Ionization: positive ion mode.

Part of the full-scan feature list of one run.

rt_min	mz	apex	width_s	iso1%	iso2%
17.77	652.644	9.0e1	10	-	-
17.78	650.640	1.2e2	10	-	-
17.78	595.573	9.5e1	8	-	-
17.78	115.084	8.1e1	7	-	-
17.79	676.650	1.0e2	6	68	-
17.79	103.954	8.6e1	5	-	-
17.80	144.978	2.3e2	9	-	-
17.80	651.642	9.1e1	3	-	-
17.81	100.506	3.9e2	2	-	-
17.81	490.802	3.4e2	2	-	-
17.81	453.776	3.1e2	2	-	-
17.81	449.779	2.6e2	2	-	-
17.81	486.808	1.1e2	5	-	-
17.81	467.794	1.0e2	3	-	-
17.82	112.012	6.1e2	2	-	-
17.82	149.949	4.5e2	2	-	-
17.82	184.981	3.7e2	3	-	-
17.82	125.981	3.4e2	3	-	-
17.82	151.947	2.7e2	2	-	-
17.82	153.949	2.3e2	2	-	-
17.82	223.986	1.3e2	5	27	-
17.82	102.506	1.1e2	2	-	-
17.82	312.882	8.9e1	3	-	-
17.82	121.958	8.4e1	3	-	-
17.83	111.014	6.6e2	4	-	-
17.83	303.878	2.2e2	5	-	-
17.83	143.958	2.2e2	4	-	-
17.83	421.790	1.3e2	4	-	-
17.83	243.880	1.1e2	3	-	-
17.84	128.949	2.3e2	11	-	-
17.84	270.878	1.2e2	4	-	-
17.85	111.980	1.1e2	5	-	-
17.88	241.878	4.9e2	6	23	-
17.88	172.959	9.3e1	3	-	-
17.88	213.881	9.0e1	5	-	-
17.88	213.885	8.5e1	4	23	-
17.89	131.928	1.8e2	3	-	-
17.90	199.973	1.4e2	3	-	-
17.91	158.955	5.5e2	14	-	-
17.91	275.881	1.2e2	3	-	-
17.92	258.880	1.9e2	8	-	-
17.92	111.976	1.1e2	5	-	-
17.93	141.953	6.3e2	44	-	-
17.93	110.015	2.8e2	16	-	-
17.93	147.965	8.8e1	12	-	-
17.93	159.964	8.1e1	13	-	-
17.95	130.963	2.8e2	21	-	-
17.96	154.986	1.9e2	17	-	-
17.96	385.817	8.9e1	7	-	-
17.97	234.941	1.9e2	7	-	-
17.97	193.917	1.7e2	15	9	-
18.02	334.866	9.4e1	12	-	-
18.05	159.966	8.1e1	3	-	-
18.06	113.957	6.6e2	28	-	-
18.06	111.972	1.1e2	7	-	-
18.07	258.883	1.2e2	13	-	-
18.11	246.859	1.1e2	11	-	-
18.27	258.880	8.3e1	10	-	-
18.29	130.964	9.8e1	18	-	-
18.84	158.959	8.2e1	22	-	-
